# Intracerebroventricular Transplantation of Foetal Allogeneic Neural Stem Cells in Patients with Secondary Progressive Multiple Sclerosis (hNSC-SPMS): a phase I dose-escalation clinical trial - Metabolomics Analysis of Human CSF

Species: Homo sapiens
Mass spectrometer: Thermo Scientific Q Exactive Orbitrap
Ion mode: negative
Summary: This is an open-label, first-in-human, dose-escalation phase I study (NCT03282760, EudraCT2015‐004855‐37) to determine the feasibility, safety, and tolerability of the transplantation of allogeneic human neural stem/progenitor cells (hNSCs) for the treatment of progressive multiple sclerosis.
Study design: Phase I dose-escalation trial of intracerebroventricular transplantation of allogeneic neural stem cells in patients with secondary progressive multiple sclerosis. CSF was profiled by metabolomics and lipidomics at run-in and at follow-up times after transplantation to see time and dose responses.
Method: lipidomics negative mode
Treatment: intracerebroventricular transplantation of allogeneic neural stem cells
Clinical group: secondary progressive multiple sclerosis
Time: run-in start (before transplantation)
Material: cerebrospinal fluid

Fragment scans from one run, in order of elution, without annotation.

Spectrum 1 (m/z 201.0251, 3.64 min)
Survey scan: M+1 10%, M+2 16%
# mz	Height
59.0124	100
157.0346	4
159.0141	6
201.0250	13

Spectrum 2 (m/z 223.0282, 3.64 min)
# mz	Height
59.0122	1
61.9868	1
74.9893	4
93.0000	4
149.0083	3
206.9964	2
223.0280	100

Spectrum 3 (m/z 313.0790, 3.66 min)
# mz	Height
71.0722	2
74.9891	11
91.0206	100
93.0002	15
223.0275	6
244.2697	3
278.2714	2

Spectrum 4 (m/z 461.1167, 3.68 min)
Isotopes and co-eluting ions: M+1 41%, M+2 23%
# mz	Height
89.0414	74
223.0277	4
281.0165	26
282.9959	7
339.0031	14
355.0358	7
371.0660	100
375.0279	2
445.0888	9
461.1146	3

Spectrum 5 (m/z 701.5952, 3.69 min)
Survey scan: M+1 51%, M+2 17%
# mz	Height
57.9630	18
59.0124	100
77.0649	22
91.8707	21
177.9606	24
282.7627	22
332.3439	26
387.2745	62
583.3894	25
641.5744	59

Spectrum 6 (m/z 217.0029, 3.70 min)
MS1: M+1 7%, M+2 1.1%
# mz	Height
59.0124	100
61.9871	2
132.9807	4
174.9918	39
217.0023	14

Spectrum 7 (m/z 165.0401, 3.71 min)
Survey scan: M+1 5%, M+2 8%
# mz	Height
74.9893	5
91.0207	4
92.9999	7
149.0085	100
150.0081	2
165.0400	14

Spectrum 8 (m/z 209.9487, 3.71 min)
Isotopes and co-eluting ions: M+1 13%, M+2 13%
# mz	Height
61.9869	100
149.0536	2
209.9485	37

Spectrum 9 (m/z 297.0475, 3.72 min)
# mz	Height
56.0617	14
61.9766	15
149.0084	53
194.9988	16
264.9844	38
281.0168	35
297.0456	100

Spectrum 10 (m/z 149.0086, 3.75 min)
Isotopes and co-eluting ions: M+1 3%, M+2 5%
# mz	Height
65.0131	6
74.9893	8
92.9999	7
131.0598	4
149.0085	100

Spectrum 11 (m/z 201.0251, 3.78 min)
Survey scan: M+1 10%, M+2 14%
# mz	Height
59.0124	100
157.0346	5
159.0137	6
201.0249	11

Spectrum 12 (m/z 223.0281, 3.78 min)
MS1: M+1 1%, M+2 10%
# mz	Height
61.9869	1
74.9894	4
92.9999	4
149.0087	4
194.9805	1
206.9966	2
223.0280	100

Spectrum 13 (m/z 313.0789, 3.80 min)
# mz	Height
67.9994	2
70.0330	2
74.9894	10
91.0207	100
93.0000	12
223.0278	7

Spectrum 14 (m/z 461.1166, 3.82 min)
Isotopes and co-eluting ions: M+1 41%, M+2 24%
# mz	Height
89.0414	78
100.0592	2
100.9825	2
264.9851	3
281.0154	31
282.9950	10
339.0034	19
355.0336	6
371.0660	100
380.2812	2
445.0842	9
461.1125	3

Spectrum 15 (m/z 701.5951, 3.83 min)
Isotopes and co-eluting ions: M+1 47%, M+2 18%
# mz	Height
59.0124	100
152.9525	18
242.2171	19
267.1810	18
276.2867	19
387.2739	34
641.5745	56

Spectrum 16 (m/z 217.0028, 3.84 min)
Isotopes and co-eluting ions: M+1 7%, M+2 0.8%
# mz	Height
59.0124	100
61.9869	3
132.9810	3
170.8867	2
174.9917	42
217.0028	14

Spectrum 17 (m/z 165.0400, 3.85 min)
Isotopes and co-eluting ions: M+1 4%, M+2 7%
# mz	Height
74.9893	6
91.0207	4
92.9999	6
149.0085	100
165.0399	16

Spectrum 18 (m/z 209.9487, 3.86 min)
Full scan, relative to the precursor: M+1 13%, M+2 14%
# mz	Height
61.9869	100
209.9482	36

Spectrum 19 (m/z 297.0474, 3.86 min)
# mz	Height
51.0347	18
149.0088	65
187.0552	21
194.9089	22
264.9843	79
281.0151	35
297.0468	100

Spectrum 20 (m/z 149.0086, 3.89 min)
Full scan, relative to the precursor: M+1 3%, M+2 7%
# mz	Height
50.0378	3
65.0130	8
65.9971	7
74.9891	6
77.8707	4
92.9997	8
149.0084	100

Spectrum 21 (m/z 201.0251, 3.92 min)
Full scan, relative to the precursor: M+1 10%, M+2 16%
# mz	Height
59.0124	100
157.0348	6
159.0139	6
201.0249	11

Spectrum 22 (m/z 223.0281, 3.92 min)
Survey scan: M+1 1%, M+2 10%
# mz	Height
59.0123	1
61.9869	1
74.9893	4
93.0000	4
149.0085	4
206.9966	2
223.0280	100

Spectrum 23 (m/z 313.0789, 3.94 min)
# mz	Height
74.9894	7
82.0251	3
91.0207	100
92.9999	11
223.0290	3

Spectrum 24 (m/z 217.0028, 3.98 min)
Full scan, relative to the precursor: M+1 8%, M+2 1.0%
# mz	Height
59.0124	100
132.9806	3
174.9916	37
217.0029	16

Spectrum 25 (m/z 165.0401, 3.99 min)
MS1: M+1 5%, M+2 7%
# mz	Height
74.9894	5
91.0207	6
93.0000	9
149.0085	100
150.0082	2
165.0401	15

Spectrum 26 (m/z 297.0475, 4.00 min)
# mz	Height
54.0189	11
55.0318	12
56.0150	13
57.0274	14
91.8603	16
137.9744	14
149.0088	63
159.8396	16
261.2649	18
264.9855	37
281.0167	17
282.9966	16
297.0477	100

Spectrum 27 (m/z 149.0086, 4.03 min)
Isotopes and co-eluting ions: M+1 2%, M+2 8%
# mz	Height
65.0131	7
65.9970	4
74.9893	8
93.0002	8
149.0085	100

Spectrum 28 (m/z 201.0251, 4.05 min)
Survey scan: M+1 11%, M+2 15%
# mz	Height
59.0124	100
157.0347	6
159.0139	6
201.0251	11

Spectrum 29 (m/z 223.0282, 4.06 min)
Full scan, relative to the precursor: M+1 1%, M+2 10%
# mz	Height
59.0124	1
61.9867	1
74.9893	4
93.0000	4
149.0086	3
180.9418	1
197.8167	1
206.9966	3
223.0280	100

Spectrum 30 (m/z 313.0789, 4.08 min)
# mz	Height
74.9894	8
91.0207	100
93.0000	19
150.9929	3
223.0278	7

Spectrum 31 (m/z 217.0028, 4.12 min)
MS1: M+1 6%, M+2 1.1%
# mz	Height
59.0124	100
61.9870	2
132.9810	2
174.9916	41
217.0028	13

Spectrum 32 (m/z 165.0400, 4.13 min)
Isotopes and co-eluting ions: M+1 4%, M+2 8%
# mz	Height
74.9892	6
91.0207	5
92.9999	9
149.0084	100
165.0399	17

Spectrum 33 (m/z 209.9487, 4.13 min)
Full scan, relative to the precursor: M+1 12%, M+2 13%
# mz	Height
61.9869	100
209.9486	40

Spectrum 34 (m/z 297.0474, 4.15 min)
# mz	Height
52.0758	13
149.0091	41
264.9847	35
297.0474	100

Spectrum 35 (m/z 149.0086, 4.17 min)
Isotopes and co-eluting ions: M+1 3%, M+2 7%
# mz	Height
65.0133	5
74.9895	5
93.0000	5
149.0085	100

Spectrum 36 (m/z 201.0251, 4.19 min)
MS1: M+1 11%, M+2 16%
# mz	Height
59.0124	100
157.0347	6
159.0138	7
201.0249	11

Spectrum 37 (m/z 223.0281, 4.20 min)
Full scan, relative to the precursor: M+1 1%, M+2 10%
# mz	Height
59.0125	1
74.9893	3
93.0001	4
149.0087	3
206.9964	2
223.0280	100

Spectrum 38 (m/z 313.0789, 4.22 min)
# mz	Height
74.9892	7
91.0207	100
93.0001	13
213.7751	4
222.1051	3
223.0290	5
297.0495	4

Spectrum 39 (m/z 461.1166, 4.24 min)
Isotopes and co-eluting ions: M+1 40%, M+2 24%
# mz	Height
89.0414	71
223.0286	3
264.9838	3
281.0161	27
282.9972	7
339.0041	17
355.0350	7
371.0662	100
445.0847	7
461.1210	4

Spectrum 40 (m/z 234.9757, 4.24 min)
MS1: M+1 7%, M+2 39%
# mz	Height
54.7603	2
56.3037	3
59.0124	100
63.3044	3
76.5003	3
80.8112	3
88.2190	3
88.6979	3
90.6777	4
148.9375	4
207.9521	6

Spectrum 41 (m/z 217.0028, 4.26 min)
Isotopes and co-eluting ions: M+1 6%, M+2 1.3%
# mz	Height
59.0124	100
61.9869	3
132.9810	2
174.9916	42
217.0027	16

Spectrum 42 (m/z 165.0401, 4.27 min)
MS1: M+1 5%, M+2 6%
# mz	Height
74.9893	6
91.0206	4
92.9998	6
149.0085	100
165.0400	16

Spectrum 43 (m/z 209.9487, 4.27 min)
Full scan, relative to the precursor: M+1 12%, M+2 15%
# mz	Height
61.9869	100
209.9487	36

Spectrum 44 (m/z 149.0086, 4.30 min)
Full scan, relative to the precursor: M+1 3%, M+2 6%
# mz	Height
65.9970	6
74.9896	5
93.0000	9
100.9170	4
110.9733	4
149.0085	100

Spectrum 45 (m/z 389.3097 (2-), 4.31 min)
# mz	Height
51.9764	6
59.0124	100
71.1132	6
128.9082	7
133.3255	7
274.3304	11
299.0274	21

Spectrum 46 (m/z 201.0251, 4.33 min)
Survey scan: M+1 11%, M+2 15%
# mz	Height
59.0124	100
157.0348	6
159.0141	6
201.0249	12

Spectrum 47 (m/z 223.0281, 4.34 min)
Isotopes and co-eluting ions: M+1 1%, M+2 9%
# mz	Height
59.0123	2
61.9869	1
74.9893	3
93.0000	3
149.0084	3
206.9969	2
223.0279	100

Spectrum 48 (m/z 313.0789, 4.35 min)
# mz	Height
58.9635	2
59.0120	2
74.9894	11
75.9172	3
80.9920	3
90.1139	2
91.0206	100
93.0000	18
205.1870	3
223.0281	5
297.0506	3

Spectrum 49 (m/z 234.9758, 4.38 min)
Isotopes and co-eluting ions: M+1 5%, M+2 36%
# mz	Height
59.0124	100
95.8851	2
131.9724	3
148.9384	3
207.9517	10

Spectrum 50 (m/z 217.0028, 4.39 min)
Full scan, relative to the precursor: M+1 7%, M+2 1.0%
# mz	Height
59.0124	100
61.9869	4
132.9810	3
174.9916	37
217.0027	15

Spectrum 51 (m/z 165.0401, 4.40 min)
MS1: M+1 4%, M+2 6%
# mz	Height
74.9893	5
91.0206	4
93.0000	6
149.0085	100
165.0400	15

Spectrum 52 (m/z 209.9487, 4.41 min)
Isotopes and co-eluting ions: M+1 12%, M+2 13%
# mz	Height
61.9869	100
209.9484	36

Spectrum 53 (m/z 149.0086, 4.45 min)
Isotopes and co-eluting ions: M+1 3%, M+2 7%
# mz	Height
65.0131	6
65.9970	5
74.9897	6
93.0001	11
149.0085	100

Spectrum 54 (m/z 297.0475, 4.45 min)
# mz	Height
115.8844	15
118.8361	14
149.0087	58
264.9840	30
281.0153	23
297.0482	100

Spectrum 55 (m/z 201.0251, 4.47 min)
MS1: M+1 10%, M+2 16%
# mz	Height
59.0124	100
157.0348	5
159.0140	7
201.0249	13

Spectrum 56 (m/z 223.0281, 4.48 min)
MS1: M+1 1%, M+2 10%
# mz	Height
59.0123	2
61.9869	2
74.9893	4
77.9117	1
92.9998	4
149.0083	4
194.9814	1
206.9966	3
223.0280	100

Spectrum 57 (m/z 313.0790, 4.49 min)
# mz	Height
66.9945	2
74.9894	10
91.0207	100
93.0002	13
128.0297	3
223.0290	5
260.8375	3
271.2686	3

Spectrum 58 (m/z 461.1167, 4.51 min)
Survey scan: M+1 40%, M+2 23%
# mz	Height
89.0414	93
127.8607	2
223.0287	4
264.9856	5
281.0160	31
282.9963	8
299.0267	3
339.0031	13
355.0341	7
371.0663	100
375.0249	4
444.7725	2
445.0854	10
461.1208	5

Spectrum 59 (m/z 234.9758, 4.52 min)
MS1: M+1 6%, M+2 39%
# mz	Height
59.0124	100
93.0932	2
146.0680	2
148.9381	3
162.0103	2
163.1508	2
207.9515	5

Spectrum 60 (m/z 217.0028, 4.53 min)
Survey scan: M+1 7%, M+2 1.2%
# mz	Height
59.0124	100
61.9869	4
132.9812	2
174.9916	35
217.0025	16

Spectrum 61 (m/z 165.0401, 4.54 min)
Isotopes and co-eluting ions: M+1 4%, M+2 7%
# mz	Height
74.9892	5
91.0207	4
92.9999	6
149.0085	100
165.0401	15

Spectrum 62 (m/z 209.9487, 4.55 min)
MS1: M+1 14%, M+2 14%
# mz	Height
61.9869	100
209.9485	42

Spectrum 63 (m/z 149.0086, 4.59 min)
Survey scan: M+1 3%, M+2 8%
# mz	Height
56.0715	4
65.9970	7
74.9893	6
149.0084	100

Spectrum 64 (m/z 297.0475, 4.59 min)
# mz	Height
51.9058	18
66.0822	20
87.8712	19
130.8576	23
149.0087	48
264.9840	28
281.0156	27
297.0461	100

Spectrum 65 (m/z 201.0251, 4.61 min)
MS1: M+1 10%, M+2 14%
# mz	Height
59.0124	100
157.0347	6
159.0138	6
201.0250	13

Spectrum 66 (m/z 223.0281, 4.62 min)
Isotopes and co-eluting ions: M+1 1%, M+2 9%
# mz	Height
59.0124	2
61.9868	1
74.9891	4
92.9999	5
149.0085	3
206.9965	2
223.0280	100

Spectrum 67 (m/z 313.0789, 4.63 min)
# mz	Height
69.0837	3
74.9893	11
91.0206	100
92.9999	13
135.0298	4
223.0274	5
251.9738	3
254.1882	3

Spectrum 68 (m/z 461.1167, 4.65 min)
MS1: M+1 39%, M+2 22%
# mz	Height
89.0414	81
165.1373	2
196.2045	2
264.9847	6
281.0157	26
282.9953	6
339.0031	12
355.0343	4
357.0137	4
371.0660	100
445.0854	8
461.1156	5

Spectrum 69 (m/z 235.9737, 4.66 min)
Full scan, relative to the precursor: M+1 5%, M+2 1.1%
# mz	Height
59.0124	100
60.0160	3
114.8696	3
191.9834	5
208.9518	4

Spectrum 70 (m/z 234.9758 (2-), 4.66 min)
# mz	Height
59.0124	100
59.1550	2
71.7832	2
87.8837	3
90.2388	2
128.2003	2
131.9712	3
148.9381	3
207.9523	6
257.0568	2

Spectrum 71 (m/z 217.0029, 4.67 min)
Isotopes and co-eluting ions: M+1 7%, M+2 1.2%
# mz	Height
59.0124	100
61.9869	3
132.9809	3
174.9916	41
217.0027	15

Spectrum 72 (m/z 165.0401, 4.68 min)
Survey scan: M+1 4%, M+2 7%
# mz	Height
74.9893	5
91.0206	5
92.9999	6
149.0085	100
165.0399	15

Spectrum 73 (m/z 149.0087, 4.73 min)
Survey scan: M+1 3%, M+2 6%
# mz	Height
74.9895	5
91.0288	3
93.0001	6
106.0843	4
149.0086	100

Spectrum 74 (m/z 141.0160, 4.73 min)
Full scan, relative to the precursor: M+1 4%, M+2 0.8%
# mz	Height
59.0124	100
99.0048	2

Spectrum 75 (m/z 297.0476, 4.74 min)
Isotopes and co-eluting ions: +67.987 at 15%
# mz	Height
54.0802	13
75.9055	14
106.9502	17
134.8778	16
149.0086	83
202.0916	17
264.9850	67
282.9980	22
297.0469	100

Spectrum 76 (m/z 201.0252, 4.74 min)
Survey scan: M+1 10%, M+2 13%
# mz	Height
59.0124	100
157.0346	5
159.0140	4
201.0249	12

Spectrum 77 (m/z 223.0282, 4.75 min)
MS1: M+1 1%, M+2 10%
# mz	Height
59.0123	2
74.9893	4
93.0000	4
141.0157	1
149.0087	4
206.9967	2
223.0280	100

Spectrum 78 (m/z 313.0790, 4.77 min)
# mz	Height
74.9893	12
91.0207	100
93.0001	17
223.0274	5
289.0616	2

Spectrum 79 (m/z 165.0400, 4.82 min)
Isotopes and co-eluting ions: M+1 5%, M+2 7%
# mz	Height
74.9893	5
91.0206	4
93.0000	6
149.0085	100
165.0400	16

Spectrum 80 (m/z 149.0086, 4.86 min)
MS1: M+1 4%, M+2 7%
# mz	Height
52.0824	3
52.9985	3
65.9973	4
74.9894	5
92.9999	6
149.0086	100

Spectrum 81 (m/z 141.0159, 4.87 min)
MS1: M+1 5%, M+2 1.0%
# mz	Height
59.0124	100

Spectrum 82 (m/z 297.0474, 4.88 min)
# mz	Height
149.0085	86
209.1140	22
264.9823	24
297.0471	100

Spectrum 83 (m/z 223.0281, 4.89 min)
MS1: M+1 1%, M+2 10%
# mz	Height
59.0124	1
74.9893	4
93.0000	3
149.0083	3
206.9970	2
223.0280	100

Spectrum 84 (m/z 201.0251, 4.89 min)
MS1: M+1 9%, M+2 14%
# mz	Height
59.0124	100
99.9247	4
158.8921	8
159.0138	6
159.8929	6
201.0249	10

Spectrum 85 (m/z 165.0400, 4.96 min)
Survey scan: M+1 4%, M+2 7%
# mz	Height
74.9892	5
91.0207	3
93.0000	6
149.0085	100
165.0401	16

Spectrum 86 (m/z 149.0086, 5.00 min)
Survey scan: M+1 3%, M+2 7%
# mz	Height
52.0427	4
74.9892	6
91.0291	5
93.0000	7
123.8876	5
131.0601	7
149.0085	100
